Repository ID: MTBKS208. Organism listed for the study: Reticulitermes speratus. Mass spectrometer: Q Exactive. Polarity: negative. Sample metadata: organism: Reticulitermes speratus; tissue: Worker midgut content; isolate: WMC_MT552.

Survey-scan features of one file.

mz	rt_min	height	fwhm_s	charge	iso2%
609.5570	37.76	1.6e5	12	1	-
770.5698	37.80	1.7e5	12	1	-
455.8623	37.87	4.5e4	299	-	-
654.5675	38.05	5.9e4	11	1	-
818.6281	38.05	4.7e4	9	1	-
636.5568	38.17	1.4e5	10	1	-
758.5703	38.17	9.0e4	10	1	-
728.5595	38.27	9.1e5	12	1	-
796.5468	38.27	1.1e5	12	1	-
812.5205	38.27	8.1e4	12	1	-
754.5750	38.34	5.8e4	12	1	-
730.5752	38.47	1.8e5	12	1	17
820.6304	38.53	5.0e4	12	1	-
860.6381	38.63	5.3e4	10	1	-
683.5273	38.66	9.3e4	10	1	-
846.6460	38.66	8.4e4	10	1	-
754.5754	38.73	5.5e4	15	1	-
332.9219	38.73	5.1e4	468	-	-
310.9313	38.79	7.9e4	486	-	-
394.8918	38.88	8.9e4	554	-	-
326.9047	38.88	8.8e4	629	-	-
709.5427	38.92	1.1e5	10	1	-
410.8658	38.92	8.3e4	568	-	-
638.5727	38.92	6.5e4	12	1	-
756.5904	38.99	5.7e4	16	1	-
772.5858	39.02	1.8e5	10	1	13
763.6094	39.06	5.1e4	14	1	-
471.8362	39.15	4.4e4	554	-	-
789.6242	39.21	6.3e4	10	1	-
637.5884	39.66	8.7e4	13	1	16
756.5910	39.94	4.4e4	10	-	-
478.8531	40.08	5.8e4	435	-	-
280.9084	40.11	7.6e4	807	-	-
264.9345	40.14	8.1e4	654	-	-
348.8956	40.14	6.7e4	610	-	-
711.5590	40.46	4.8e4	9	-	-
258.9173	40.81	8.4e4	725	-	-
320.8860	40.81	6.0e4	15	-	-
808.6224	40.87	1.0e5	13	1	16
320.8860	41.65	5.2e4	10	-	-
320.8862	42.53	8.2e4	8	-	-
342.8782	42.56	6.0e4	570	-	-
307.8561	42.56	5.6e4	8	-	-
336.8586	42.56	5.5e4	5	1	-
320.8861	42.83	7.0e4	6	-	-
307.8560	42.83	4.6e4	6	-	-
320.8860	43.10	6.6e4	9	-	-
426.8390	43.10	5.8e4	48	-	-
307.8559	43.10	5.6e4	9	-	-
500.7842	44.28	5.1e4	10	-	-
320.8861	44.64	4.9e4	10	-	-
500.7842	44.68	6.5e4	17	1	44
469.7805	44.68	4.7e4	14	-	-
557.8327	44.71	5.4e4	16	1	-
839.5740	45.05	6.2e4	14	1	33
761.5967	46.59	1.6e5	10	1	30
320.8858	46.59	4.4e4	13	-	-
356.8301	46.80	6.5e4	8	-	-
367.9068	46.80	6.3e4	10	-	-
361.8895	46.80	5.7e4	8	-	-
440.9239	46.80	5.0e4	10	-	-
231.9312	46.83	4.1e5	10	-	-
299.9186	46.83	1.2e5	10	-	-
315.8927	46.83	1.0e5	10	-	-
383.8802	46.83	8.9e4	10	1	-
420.8404	46.83	7.7e4	10	-	-
416.8461	46.83	6.8e4	8	-	-
432.8199	46.83	6.8e4	18	-	-
553.8379	46.83	6.5e4	14	-	-
335.8910	46.83	6.5e4	205	1	-
348.8592	46.83	5.1e4	8	-	-
399.8539	46.83	4.9e4	10	-	-
557.8327	46.97	5.0e5	8	1	-
352.8533	46.97	4.9e5	8	1	-
469.7801	46.97	3.2e5	8	1	-
419.9845	46.97	1.9e5	498	1	6
500.7838	46.97	1.9e5	8	-	-
366.9051	46.97	1.6e5	8	-	-
660.7085	46.97	1.6e5	8	1	-
299.9185	46.97	1.6e5	8	-	-
416.8461	46.97	1.3e5	8	-	-
348.8591	46.97	1.2e5	8	-	-
239.9490	46.97	1.1e5	8	-	-
518.2354	46.97	1.0e5	8	1	-
436.8144	46.97	1.0e5	8	1	-
555.8377	46.97	8.6e4	10	-	-
356.8302	46.97	8.6e4	8	-	-
529.8006	46.97	7.1e4	10	-	-
391.0313	46.97	6.8e4	917	-	-
553.7414	46.97	6.8e4	8	-	-
350.8578	46.97	6.6e4	8	-	-
502.7793	46.97	6.5e4	8	-	-
539.7864	46.97	6.4e4	14	-	-
232.9309	46.97	5.9e4	8	-	-
225.8969	46.97	5.9e4	12	-	-
571.8848	46.97	5.7e4	6	-	-
440.9238	46.97	5.7e4	8	-	-
361.8896	46.97	5.4e4	8	-	-
379.8621	46.97	5.4e4	16	-	-
498.7856	46.97	5.1e4	8	-	-
537.7669	46.97	5.0e4	8	-	-
467.7851	46.97	4.9e4	8	-	-
543.7805	46.97	4.7e4	8	-	-
225.9596	46.97	4.4e4	84	-	-
463.7673	46.97	4.2e4	12	-	-
307.8559	47.70	4.5e4	7	-	-
500.7839	47.89	4.4e4	12	-	-
307.8560	48.35	8.8e4	6	-	-
336.8587	48.35	7.7e4	6	1	33
320.8861	48.35	6.0e4	8	-	-
307.8559	48.62	8.5e4	7	-	-
336.8586	48.62	6.2e4	7	-	-
336.8588	48.91	5.9e4	6	-	-
307.8559	49.32	1.1e5	8	-	-
336.8586	49.32	8.5e4	6	-	-
307.8559	49.88	1.5e5	8	-	-
336.8585	49.88	1.4e5	6	1	24
320.8861	49.88	6.3e4	8	-	-
409.9556	50.03	6.0e4	593	-	-
307.8559	50.17	1.3e5	13	-	-
336.8585	50.17	9.2e4	10	-	-
336.8586	50.53	2.6e5	7	-	-
307.8559	50.53	2.4e5	7	-	-
482.7884	50.53	8.3e4	7	-	-
338.8583	50.53	6.5e4	7	-	-
320.8860	50.53	6.2e4	9	-	-
335.8617	50.53	5.2e4	7	-	-
350.9106	50.53	5.0e4	9	-	-
340.8353	50.53	4.8e4	6	-	-
326.8297	50.53	4.5e4	7	-	-
453.7861	50.53	4.5e4	6	-	-
349.8668	50.53	4.4e4	9	-	-
307.8558	50.81	1.6e5	10	-	-
336.8586	50.81	1.2e5	9	-	-
338.8585	50.81	5.6e4	8	-	-
482.7887	50.81	4.5e4	11	-	-
307.8558	51.10	1.6e5	13	-	-
336.8585	51.10	1.2e5	12	-	-
338.8583	51.10	5.0e4	12	-	-
307.8558	51.39	2.4e5	11	1	-
336.8584	51.39	1.7e5	9	1	33
335.8617	51.39	5.3e4	11	-	-
349.8667	51.39	5.0e4	9	-	-
482.7884	51.39	4.8e4	13	-	-
496.7879	51.39	4.3e4	11	-	-
335.8617	51.69	4.8e4	12	-	-
336.8586	51.72	2.0e5	11	-	-
338.8584	51.72	7.6e4	12	-	-
482.7886	51.72	6.4e4	9	-	-
336.8585	51.98	3.2e5	7	1	-
482.7885	51.98	9.3e4	11	-	-
350.9105	51.98	5.8e4	7	-	-
453.7857	51.98	4.9e4	10	-	-
484.7887	51.98	4.8e4	9	-	-
488.8071	51.98	4.5e4	7	-	-
340.8356	51.98	4.5e4	7	-	-
336.8585	52.22	1.7e5	12	-	-
482.7879	53.27	5.0e4	12	-	-
336.8584	53.57	3.5e5	8	-	-
453.7860	53.57	8.9e4	10	-	-
482.7882	53.57	8.3e4	8	-	-
350.9105	53.57	6.1e4	8	-	-
326.8296	53.57	5.2e4	10	-	-
484.7889	53.57	5.0e4	10	-	-
334.8633	53.57	4.6e4	10	-	-
336.8584	53.85	3.3e5	8	-	-
349.8668	53.85	1.1e5	8	1	-
453.7858	53.85	7.8e4	12	-	-
350.9105	53.85	7.5e4	8	-	-
428.8875	53.85	6.3e4	13	-	-
336.8586	54.15	4.2e5	8	-	-
482.7883	54.15	1.3e5	12	-	-
349.8670	54.15	1.0e5	10	-	-
338.8584	54.15	9.9e4	16	-	-
453.7859	54.15	8.6e4	8	-	-
350.9104	54.15	7.2e4	10	-	-
484.7888	54.15	7.0e4	6	-	-
326.8296	54.15	6.9e4	8	-	-
334.8633	54.15	6.0e4	6	-	-
428.8869	54.15	5.8e4	12	-	-
362.8751	54.15	5.2e4	26	-	-
382.8821	54.15	4.9e4	10	-	-
336.8584	54.45	2.8e5	8	-	-
482.7882	54.45	7.8e4	8	1	-
307.8558	54.75	4.4e5	12	-	-
336.8584	54.75	3.8e5	8	-	-
349.8670	54.75	1.3e5	10	1	-
482.7878	54.75	9.6e4	10	1	61
350.9103	54.75	7.3e4	8	-	-
453.7858	54.75	6.5e4	10	-	-
326.8295	54.75	6.5e4	8	-	-
334.8635	54.75	6.2e4	8	-	-
305.8606	54.75	6.2e4	12	-	-
297.8268	54.75	4.9e4	20	-	-
324.8455	54.75	4.9e4	14	-	-
455.7860	54.75	4.3e4	32	-	-
335.8616	54.79	6.9e4	168	-	-
242.1758	54.86	5.5e4	478	-	-
652.3123	54.93	6.4e4	16	-	-
489.2827	54.93	5.3e4	18	-	-
